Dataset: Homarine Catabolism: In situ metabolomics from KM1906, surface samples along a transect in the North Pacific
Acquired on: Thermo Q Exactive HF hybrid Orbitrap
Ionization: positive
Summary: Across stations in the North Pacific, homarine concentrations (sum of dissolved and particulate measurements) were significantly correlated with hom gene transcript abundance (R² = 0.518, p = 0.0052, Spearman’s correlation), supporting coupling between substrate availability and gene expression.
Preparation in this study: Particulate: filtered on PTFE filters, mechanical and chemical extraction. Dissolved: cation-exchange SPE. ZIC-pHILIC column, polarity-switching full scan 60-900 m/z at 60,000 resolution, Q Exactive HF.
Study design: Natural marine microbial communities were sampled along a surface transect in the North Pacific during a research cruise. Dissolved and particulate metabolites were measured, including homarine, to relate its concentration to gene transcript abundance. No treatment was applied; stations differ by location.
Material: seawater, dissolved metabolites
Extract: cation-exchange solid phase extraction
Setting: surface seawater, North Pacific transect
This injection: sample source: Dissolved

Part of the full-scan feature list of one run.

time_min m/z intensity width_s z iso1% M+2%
8.49 234.134 1.6e4 8 - - -
8.50 154.057 7.9e4 19 - - -
8.50 199.127 2.4e4 31 - - -
8.50 360.181 2.3e4 45 - - -
8.50 182.048 2.1e4 29 - - -
8.50 153.077 1.7e4 6 - - -
8.52 144.063 3.6e4 19 - - -
8.52 116.053 2.2e4 117 - - -
8.52 227.333 2.0e4 6 - - -
8.52 216.107 1.9e4 17 - - -
8.52 366.374 1.6e4 19 - - -
8.53 148.097 5.3e4 46 - - -
8.53 97.017 4.7e4 32 - - -
8.53 123.036 1.7e4 8 - - -
8.53 164.971 1.6e4 25 - - -
8.55 337.983 4.8e4 22 - - -
8.55 165.924 3.9e4 14 - - -
8.55 122.032 3.4e4 19 - - -
8.55 196.072 2.0e4 10 - - -
8.55 124.041 1.9e4 6 - - -
8.55 181.123 1.7e4 83 - - -
8.55 98.091 1.7e4 11 - - -
8.55 89.060 1.5e4 13 - - -
8.56 112.087 3.2e4 44 - - -
8.56 140.871 1.9e4 15 - - -
8.56 209.013 1.8e4 13 - - -
8.56 164.890 1.6e4 6 - - -
8.58 185.068 8.4e4 20 - - -
8.58 99.092 1.8e4 40 - - -
8.58 324.218 1.6e4 31 - - -
8.59 207.049 3.4e4 17 - - -
8.59 114.055 2.6e4 24 - - -
8.59 142.004 2.5e4 31 - - -
8.59 132.066 2.4e4 23 - - -
8.59 217.119 2.2e4 28 - - -
8.59 355.935 1.7e4 8 - - -
8.59 160.023 1.6e4 55 - - -
8.59 146.118 1.6e4 16 - - -
8.63 236.150 7.0e4 19 - - -
8.63 112.040 5.6e4 17 - - -
